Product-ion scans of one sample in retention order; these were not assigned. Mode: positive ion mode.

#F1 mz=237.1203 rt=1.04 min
Ion m/z	Rel. Int.
172.0366	100
200.0325	78
173.0416	17
144.0403	13
103.0519	12
116.0490	12
201.0399	10
190.0458	9
146.0236	7
190.1542	7
120.0769	6
130.0610	6
117.0507	5
145.0485	5
178.0554	5
171.0274	5
175.1064	4
147.0624	4
218.1466	4
132.0412	4
208.1303	4

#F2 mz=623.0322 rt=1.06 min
Ion m/z	Rel. Int.
540.0063	100
623.0320	97
477.9899	39
558.0166	32
393.9701	21
455.9874	21
475.9942	19
415.9727	14
413.9763	13
331.9525	10
541.0085	10
351.9579	7
289.9420	6
457.9848	5
290.9257	4
353.9539	4
329.9562	4
478.9886	4

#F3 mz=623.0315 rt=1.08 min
Ion m/z	Rel. Int.
540.0054	100
623.0321	95
477.9883	37
558.0164	32
475.9927	21
393.9698	20
455.9870	19
415.9719	14
413.9762	13
541.0083	12
331.9534	9
351.9595	7
457.9826	6
289.9409	6
329.9574	4

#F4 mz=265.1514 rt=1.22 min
Ion m/z	Rel. Int.
120.0772	100
121.0839	13
135.0779	12
209.1153	10
159.0784	10
169.0043	10
119.0421	10
133.0446	8
119.0735	8
246.0865	8
132.9996	8
162.0580	8
108.0769	7
105.0635	7
157.0969	7
129.0530	7
160.0474	7
160.9725	7
95.0803	6
189.0058	6
219.0132	6
127.0072	6

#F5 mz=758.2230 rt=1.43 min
Ion m/z	Rel. Int.
299.0604	100
359.0275	87
167.0519	61
239.0929	58
225.0418	42
300.0609	42
355.0677	34
360.0262	29
415.0359	27
429.0850	25
301.0559	20
281.0505	19
361.0264	19
416.0336	17
417.0334	15
503.1090	15
240.0903	15
168.0554	11
344.9742	10
285.0063	10
147.0633	7
505.1003	7

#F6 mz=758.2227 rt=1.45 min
Ion m/z	Rel. Int.
299.0594	100
359.0284	76
239.0925	51
167.0525	45
281.0492	34
300.0598	32
225.0415	31
415.0345	23
355.0652	18
429.0878	15
360.0276	14
356.0683	13
149.0434	13
168.0558	12
301.0550	11
344.9732	11
285.0118	11
417.0385	10
341.0196	10
504.1089	9
221.0793	8
226.0467	8

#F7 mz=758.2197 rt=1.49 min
Ion m/z	Rel. Int.
299.0595	100
239.0938	59
359.0278	51
300.0610	39
415.0395	37
225.0410	35
167.0539	29
355.0659	25
344.9771	16
429.0862	14
281.0521	13
356.0710	13
360.0269	12
221.0809	11
430.0899	11
241.0925	10
301.0599	9
149.0422	9
416.0348	8
240.0860	8
285.0098	8
361.0262	8

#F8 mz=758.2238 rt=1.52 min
Ion m/z	Rel. Int.
299.0602	100
359.0247	57
167.0533	52
239.0921	42
355.0657	34
225.0386	30
360.0287	25
300.0599	24
415.0354	23
429.0881	18
503.1053	16
301.0575	14
357.0648	12
281.0489	11
417.0322	11
430.0986	11
361.0294	10
431.0849	7
420.0049	7
283.0254	7
356.0612	7
344.9714	7

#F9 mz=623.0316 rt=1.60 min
Ion m/z	Rel. Int.
540.0062	100
623.0327	85
477.9894	38
558.0161	34
393.9699	24
475.9930	23
455.9871	19
415.9715	14
413.9755	13
541.0070	12
331.9536	12
351.9590	9
289.9417	8
457.9829	7
373.9639	5
395.9657	4
269.9357	4
291.9371	4
329.9570	4
478.9867	4
353.9550	4
333.9498	4

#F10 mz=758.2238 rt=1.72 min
Ion m/z	Rel. Int.
299.0594	100
225.0400	67
359.0262	59
239.0918	56
167.0535	53
355.0689	49
300.0539	29
415.0352	29
360.0240	27
344.9699	21
285.0094	21
240.0932	20
281.0502	16
503.0966	16
416.0321	14
429.0891	13
149.0449	13
373.0775	12
357.0618	11
301.0583	11
223.0629	10
417.0417	10

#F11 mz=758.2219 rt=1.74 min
Ion m/z	Rel. Int.
299.0586	100
359.0269	85
167.0543	45
239.0923	40
355.0701	38
300.0606	37
225.0397	36
415.0336	34
360.0241	31
429.0845	28
223.0617	18
285.0069	17
281.0530	14
301.0596	14
503.1083	14
357.0686	13
344.9777	12
356.0685	12
417.0378	10
341.0220	10
241.0886	9
416.0399	9

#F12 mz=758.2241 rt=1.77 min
Ion m/z	Rel. Int.
299.0592	100
359.0254	55
167.0539	51
239.0940	46
300.0616	32
225.0400	26
360.0249	22
355.0773	21
415.0348	20
301.0586	18
281.0547	18
356.0715	16
429.0958	14
285.0126	13
344.9749	11
341.0235	11
417.0400	10
416.0285	10
477.0055	8
149.0415	8
504.1160	7
503.1047	7

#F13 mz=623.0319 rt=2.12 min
Ion m/z	Rel. Int.
540.0046	100
623.0312	88
477.9879	38
558.0146	33
475.9918	22
455.9869	21
393.9694	20
413.9761	14
415.9711	12
331.9517	11
541.0077	9
351.9568	8
457.9815	7
289.9422	5
373.9616	5
559.0190	4
290.9243	4
329.9558	4
353.9530	4

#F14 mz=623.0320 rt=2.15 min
Ion m/z	Rel. Int.
540.0051	100
623.0319	95
477.9890	40
558.0151	36
475.9936	23
393.9698	23
455.9859	20
413.9763	17
415.9712	14
331.9511	13
541.0089	12
351.9576	9
289.9405	7
457.9819	7
373.9629	5
478.9864	5
269.9343	5
353.9544	4
291.9373	4
395.9640	4
333.9470	4
287.9463	4

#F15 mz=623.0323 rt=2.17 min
Ion m/z	Rel. Int.
540.0054	100
623.0320	94
477.9889	40
558.0154	33
475.9930	24
393.9695	22
455.9861	20
413.9757	17
415.9717	14
541.0078	12
331.9519	11
351.9581	10
457.9821	8
289.9414	6
353.9527	6
290.9255	5
395.9651	5
478.9883	4
269.9344	4

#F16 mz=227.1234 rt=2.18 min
Ion m/z	Rel. Int.
227.1247	100
225.1069	20
151.0703	15
165.0899	13
181.0921	11
107.0813	11
105.0693	10
95.0443	9
155.0398	9
183.0867	9
145.1009	8
207.0223	8
200.1340	7
117.9921	7
192.1058	7
122.0245	7
182.0772	7
135.1151	6
164.1038	6
167.0668	6
119.0815	6
139.1262	6

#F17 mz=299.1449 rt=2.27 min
Ion m/z	Rel. Int.
299.1436	100
297.1318	84
281.1364	20
145.1001	15
157.1306	13
279.1166	12
133.0934	10
114.0528	10
171.1094	10
116.0660	10
189.0855	10
142.0795	9
161.0892	9
143.1092	9
187.1078	9
190.0593	9
189.0452	8
237.1150	8
269.1107	8
283.1487	8
185.0968	8
181.0859	8

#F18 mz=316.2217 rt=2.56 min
Ion m/z	Rel. Int.
185.1608	100
135.0775	25
139.0730	24
109.0620	20
153.0881	20
119.0836	19
219.1000	17
153.0121	15
159.1140	15
191.1050	15
179.1038	14
171.0482	13
143.0803	13
179.0669	13
193.0457	12
217.1564	11
203.1373	11
297.1040	11
125.0913	10
132.0967	10
146.0739	10
247.1376	10

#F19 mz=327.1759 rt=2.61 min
Ion m/z	Rel. Int.
327.1760	100
325.1599	18
136.0730	10
169.1300	7
307.1498	6
325.1238	4
309.1596	4
191.0794	3
309.1314	3
197.1284	3
203.1023	3
192.0752	3
285.2720	2
151.0794	2
122.0594	2
145.0996	2
223.1273	2
118.0627	2
251.0528	2
137.0548	2
119.0482	2
163.0846	2

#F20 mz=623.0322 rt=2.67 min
Ion m/z	Rel. Int.
540.0049	100
623.0312	97
477.9891	39
558.0157	32
393.9684	27
475.9914	26
455.9865	21
413.9762	17
331.9523	14
415.9705	14
541.0079	10
351.9589	8
289.9411	8
457.9829	7
333.9481	5
291.9362	5
395.9639	5
353.9534	5
373.9639	4
290.9250	4
559.0192	4
478.9857	4

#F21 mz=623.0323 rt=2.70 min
Ion m/z	Rel. Int.
540.0052	100
623.0320	98
477.9885	36
558.0153	34
393.9695	24
475.9925	23
455.9867	18
413.9751	16
415.9709	14
541.0084	11
331.9521	10
351.9570	7
289.9414	6
457.9787	5
353.9547	5
290.9262	4
373.9639	4

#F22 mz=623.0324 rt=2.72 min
Ion m/z	Rel. Int.
540.0051	100
623.0312	96
477.9882	40
558.0161	34
475.9920	21
393.9691	20
455.9862	20
415.9711	13
413.9746	12
541.0085	12
331.9526	11
351.9582	9
457.9821	6
289.9415	6
353.9546	5
478.9872	4
373.9638	4

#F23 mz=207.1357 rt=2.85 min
Ion m/z	Rel. Int.
120.0781	100
103.0511	15
95.0818	11
105.0670	7
107.0828	6
121.0805	6

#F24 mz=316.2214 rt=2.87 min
Ion m/z	Rel. Int.
157.1310	100
133.0627	20
149.0952	20
190.0454	20
193.1181	17
158.1331	16
191.1028	15
205.0828	15
117.0668	15
188.0649	13
171.1123	13
109.0976	12
125.0949	12
105.0711	12
172.0380	11
111.0786	11
157.0650	11
147.0772	11
197.1237	10
161.0934	10
223.0900	10
231.0558	10

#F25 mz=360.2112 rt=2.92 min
Ion m/z	Rel. Int.
201.1204	100
156.0986	26
183.1081	19
141.0993	18
202.1252	14
263.1343	11
184.0942	9
212.0886	9
166.0840	9
120.0791	9
155.1141	7
132.0973	7
157.0987	7
145.0980	6
221.1176	5
187.1045	5
121.0629	5
121.0973	5
116.0700	5
152.0655	5
113.0570	4
247.1285	4

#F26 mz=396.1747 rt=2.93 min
Ion m/z	Rel. Int.
220.0584	100
202.0466	60
136.0723	24
230.0405	19
136.0359	17
396.1722	12
379.1697	11
221.0624	10
247.0657	10
192.0619	9
378.1630	9
174.0512	8
137.0549	7
203.0541	7
161.0932	7
120.0768	6
217.0819	6
165.0907	5
123.1166	5
152.1080	5
143.0819	5
121.0777	5

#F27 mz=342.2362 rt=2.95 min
Ion m/z	Rel. Int.
183.1463	100
153.0894	15
137.0597	14
185.1604	14
177.0872	14
209.1097	13
183.1002	12
245.1820	12
184.1485	12
165.0850	11
123.0790	10
173.0955	10
323.1468	10
161.0925	9
175.1064	9
197.1292	9
195.0993	9
163.1105	8
279.1596	8
179.1020	8
187.0734	8
135.0796	8

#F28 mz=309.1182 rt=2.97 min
Ion m/z	Rel. Int.
208.0939	100
225.1058	16
187.1093	14
149.0924	13
209.0982	13
190.0889	12
293.1374	11
135.0789	11
153.0375	9
119.0831	9
201.1272	8
145.0980	8
222.1487	7
95.0832	7
143.0863	7
109.0973	7
307.1517	7
189.0886	6
203.0663	6
204.1344	6
183.1182	6
165.0887	5

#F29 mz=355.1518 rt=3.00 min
Ion m/z	Rel. Int.
196.0579	100
178.0478	44
150.0526	30
134.0560	22
353.1928	21
353.1550	17
153.0411	16
197.0602	15
160.0364	12
337.1552	9
179.0504	6
335.1516	6
187.0734	6
151.0549	5
173.0969	5
157.0990	5
104.0465	5
193.0893	5
133.0980	5
309.1267	5
179.1052	4
127.0740	4

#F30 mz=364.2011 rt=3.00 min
Ion m/z	Rel. Int.
136.0586	100
171.1456	23
137.0432	17
120.0781	8
211.1252	7
173.0950	7
193.1181	5
105.0658	5
166.0837	5
183.0992	5
346.1867	5
157.0992	4
231.1038	4

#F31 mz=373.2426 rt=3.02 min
Ion m/z	Rel. Int.
183.1101	100
182.1259	95
200.1369	25
371.2018	19
146.1122	16
138.0886	15
289.1876	15
155.1130	15
243.1317	14
120.0790	11
212.1034	11
210.1214	10
129.0642	9
242.1488	9
146.0565	8
105.0695	8
229.1225	7
307.2016	7
137.0555	7
135.0785	6
228.1310	6
209.1153	6

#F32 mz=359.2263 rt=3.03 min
Ion m/z	Rel. Int.
201.1209	100
141.0995	59
186.1214	48
169.0936	35
127.0845	29
226.1077	25
166.0818	23
146.1136	20
156.0988	20
243.1306	19
183.1096	18
133.1002	16
121.0970	13
152.0684	10
138.0893	10
202.1221	10
149.0940	10
197.0899	10
137.0568	10
184.0943	10
99.0428	9
357.1867	9

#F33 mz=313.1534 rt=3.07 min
Ion m/z	Rel. Int.
120.0775	100
311.1809	65
103.0514	13
121.0794	7
311.1452	5

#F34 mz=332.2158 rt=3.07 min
Ion m/z	Rel. Int.
159.1107	100
146.1145	87
173.1277	69
136.0573	58
197.0709	36
137.0569	29
233.1473	28
158.0574	21
104.1033	17
109.0987	16
157.0981	16
151.0703	15
285.1103	14
318.0024	14
95.0437	14
107.0803	13
272.1811	13
176.1079	13
181.1167	12
201.1243	12
213.1251	12
149.0925	12

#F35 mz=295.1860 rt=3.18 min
Ion m/z	Rel. Int.
295.1858	100
175.1062	10
131.0832	8
192.1057	8
161.0930	7
121.0983	7
293.1699	7
191.1062	7
105.0672	7
186.0911	7
204.0983	7
145.1004	7
149.0911	6
277.1743	5
278.1776	5
107.0832	5
187.1428	5
157.0930	5
277.1450	5
190.0770	5
149.0593	5
293.1346	5

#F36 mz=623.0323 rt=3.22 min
Ion m/z	Rel. Int.
540.0055	100
623.0314	95
477.9880	37
558.0154	32
393.9700	24
475.9928	23
455.9858	19
413.9763	16
415.9709	14
331.9521	13
541.0096	10
351.9572	9
289.9409	7
457.9824	5
287.9453	5
290.9261	4
353.9566	4
395.9659	4
478.9891	4
333.9466	4
373.9628	4

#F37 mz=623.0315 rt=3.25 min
Ion m/z	Rel. Int.
623.0306	100
540.0045	95
477.9858	35
558.0149	28
475.9917	20
393.9688	19
455.9839	19
413.9752	12
415.9697	12
541.0068	11
331.9510	11
290.0640	9
351.9575	8
289.9398	6
457.9825	5
559.0175	4

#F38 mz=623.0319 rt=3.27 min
Ion m/z	Rel. Int.
623.0307	100
540.0048	98
477.9871	37
558.0151	32
393.9689	24
475.9911	21
455.9858	17
290.0640	15
415.9706	12
413.9756	11
541.0059	11
331.9521	9
351.9574	8
289.9402	6
457.9813	6
355.1702	5
333.9489	4
353.9525	4

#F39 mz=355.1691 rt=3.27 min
Ion m/z	Rel. Int.
355.1694	100
222.1094	41
166.0470	10
353.1905	6
203.0491	5
204.1005	5
223.1103	3
180.0605	3
353.1515	3
154.0456	3
193.1191	3
177.0876	2

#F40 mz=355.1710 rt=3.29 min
Ion m/z	Rel. Int.
355.1703	100
222.1104	38
166.0471	19
180.0620	9
203.0491	7
353.1892	7
223.1156	4
353.1535	4
204.0996	4
107.0828	2
135.0770	2
153.0910	2
149.0949	2
177.0856	2
123.0760	2
125.0953	2
99.0376	2
171.1133	2
183.1023	2

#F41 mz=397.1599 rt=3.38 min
Ion m/z	Rel. Int.
222.1100	100
166.0470	27
180.0620	15
223.1133	12
208.0949	11
395.2022	7
190.0841	7

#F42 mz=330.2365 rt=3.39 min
Ion m/z	Rel. Int.
157.1318	100
146.1140	70
137.0575	15
217.1513	13
151.0725	10
158.1344	10
185.1261	9
147.1167	7
225.0847	7
253.0811	6
227.1052	5
221.0576	5
267.0975	5
253.1225	5
111.0776	5
138.0598	5
105.0680	5
195.0814	5
131.0838	4
177.0421	4
169.0592	4

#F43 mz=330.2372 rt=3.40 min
Ion m/z	Rel. Int.
157.1304	100
146.1150	88
137.0556	19
147.1172	15
195.0767	14
121.0987	13
217.1506	11
253.0832	11
225.0896	11
158.1338	10
151.0738	10
185.1267	9
253.1221	9
255.0972	8
221.0555	8
161.0555	7
177.0851	7
135.0791	7
105.0677	7
227.1082	7
210.0646	6
163.0718	5

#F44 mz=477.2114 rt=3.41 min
Ion m/z	Rel. Int.
137.0571	100
151.0728	75
175.0728	59
195.0986	52
189.0875	36
287.1258	33
255.0995	27
163.0732	26
253.1193	21
285.1087	18
227.1040	18
305.1138	18
367.1500	17
161.0575	17
311.1247	17
313.1411	16
177.0892	16
203.0671	14
191.0689	13
323.1260	12
177.0528	12
219.0992	11

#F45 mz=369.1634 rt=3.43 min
Ion m/z	Rel. Int.
222.1098	100
166.0473	37
204.0990	18
180.0625	16
223.1136	13
367.1685	7
367.2064	5

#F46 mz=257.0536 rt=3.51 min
Ion m/z	Rel. Int.
229.0583	100
257.0536	69
230.0467	21
183.0528	8
185.0703	7
211.0496	6
202.0488	4

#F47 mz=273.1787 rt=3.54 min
Ion m/z	Rel. Int.
168.1362	100
237.1591	46
194.1508	43
186.1471	24
177.0889	17
194.1136	11
212.1635	10
238.1599	9
169.1400	9
166.1220	6
209.1645	6
227.1712	5
230.0794	5
159.1176	5
176.1034	4
109.0982	4
196.1563	4

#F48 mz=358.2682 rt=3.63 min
Ion m/z	Rel. Int.
185.1628	100
146.1142	62
213.1558	19
245.1827	15
109.0976	13
186.1665	10
145.0975	9
175.1489	7
135.0778	7
202.1068	6
199.1082	6
157.0976	6
149.1279	6
185.0970	5
233.1519	5
280.1187	5
109.0630	5
181.0831	5
105.0671	5
171.1150	5
135.1143	5
155.0715	5

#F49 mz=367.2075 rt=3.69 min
Ion m/z	Rel. Int.
222.1098	100
166.0474	19
223.1129	13
367.2047	6
180.0640	5

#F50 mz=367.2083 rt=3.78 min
Ion m/z	Rel. Int.
365.1925	100
367.2061	94
365.1554	27
111.0785	18
119.0796	15
225.1615	15
151.0734	13
347.1459	13
109.0967	13
113.0307	13
139.0737	13
227.1098	12
123.0392	12
145.0973	11
305.1726	11
109.0600	11
149.0948	11
321.1609	11
161.0657	10
137.0927	10
323.1572	10
199.1493	10

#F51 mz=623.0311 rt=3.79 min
Ion m/z	Rel. Int.
540.0057	100
623.0311	96
477.9879	40
558.0166	32
475.9928	23
393.9700	22
455.9850	20
413.9748	13
415.9705	13
541.0098	12
331.9521	11
351.9568	8
289.9431	6
457.9827	5
291.9400	5
353.9567	5
287.9456	4
329.9566	4
478.9887	4

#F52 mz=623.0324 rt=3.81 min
Ion m/z	Rel. Int.
540.0042	100
623.0310	94
477.9872	41
558.0143	34
475.9921	25
455.9847	23
393.9683	21
413.9742	16
415.9706	15
331.9518	12
541.0084	12
351.9576	10
289.9403	7
457.9844	6
395.9662	6
478.9891	5
329.9553	5
353.9530	4
290.9254	4
333.9482	4

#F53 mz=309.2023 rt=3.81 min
Ion m/z	Rel. Int.
309.2023	100
133.0975	13
291.1923	12
307.1540	8
243.1716	8
121.0984	7
199.1494	7
135.1123	7
151.0349	7
307.1971	6
109.0612	6
189.1597	6
130.0730	6
264.1950	6
275.1371	6
266.2065	6
273.1435	6
233.1175	5
137.0941	5
119.0832	5
207.0968	5
219.0966	5

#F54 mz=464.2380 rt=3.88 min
Ion m/z	Rel. Int.
208.0942	100
209.0982	14
136.0582	10
270.2026	9
461.3081	9
272.0903	8
462.2771	7
116.0666	7

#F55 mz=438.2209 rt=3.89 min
Ion m/z	Rel. Int.
208.0946	100
222.1118	37
435.2285	28
436.2372	27
153.0150	23
122.0576	22
178.1191	21
249.1478	19
419.1998	18
133.0990	18
249.1108	18
199.1000	18
171.1134	18
185.1277	17
421.2110	17
135.0755	16
165.0911	16
99.0417	16
209.1021	15
159.0815	15
107.0821	15
253.1037	14

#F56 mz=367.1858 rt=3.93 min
Ion m/z	Rel. Int.
222.1102	100
166.0477	24
223.1131	12
204.0993	6
180.0627	5

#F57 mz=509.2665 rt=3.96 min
Ion m/z	Rel. Int.
222.1094	100
507.2578	20
223.1164	9
185.1321	8
137.0561	8
162.0751	7
211.1079	7
119.0837	6
125.0948	6
166.0480	6
447.2711	6
189.1278	5
489.2473	5
135.1127	5
123.0759	5
136.0577	5
175.1116	5
149.0604	5
251.0879	5
191.1046	5
199.1098	4
291.1197	4

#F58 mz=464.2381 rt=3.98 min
Ion m/z	Rel. Int.
222.1100	100
223.1114	18
136.0586	10
208.0954	7
116.0690	7

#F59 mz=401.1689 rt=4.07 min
Ion m/z	Rel. Int.
256.0950	100
238.0840	19
257.0976	15
338.2773	7
212.1021	7
399.2684	6
147.1126	5
189.1269	5
123.0785	4
131.0816	4
133.1001	4
109.0977	4
164.0310	4

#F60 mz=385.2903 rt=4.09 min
Ion m/z	Rel. Int.
385.2897	100
121.0994	13
145.0965	13
147.1129	13
383.2660	12
191.0665	12
119.0823	11
151.0726	10
177.0882	10
183.1003	9
123.1143	9
163.0741	9
105.0658	9
229.1619	7
157.0973	7
237.1552	7
219.1362	7
171.1183	7
173.1294	7
224.1107	7
365.2383	7
109.0998	7

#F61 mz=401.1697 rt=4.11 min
Ion m/z	Rel. Int.
208.0943	100
209.0968	11
190.0834	10
164.1040	4

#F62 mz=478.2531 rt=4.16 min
Ion m/z	Rel. Int.
222.1094	100
116.0674	9
223.1140	9
166.0480	5
133.0950	5
187.1110	5
177.0874	5
171.1164	4
175.1434	4
149.0912	4

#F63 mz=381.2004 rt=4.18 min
Ion m/z	Rel. Int.
222.1103	100
166.0470	37
180.0629	19
223.1139	13
204.0995	11

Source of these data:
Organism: Atta texana
MS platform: maXis
Sample: setting: fungus garden layer A; method: C18 reversed phase LC, maXis Q-TOF, ESI positive; material: fungus garden; extract: dichloromethane-methanol (2:1)
Title: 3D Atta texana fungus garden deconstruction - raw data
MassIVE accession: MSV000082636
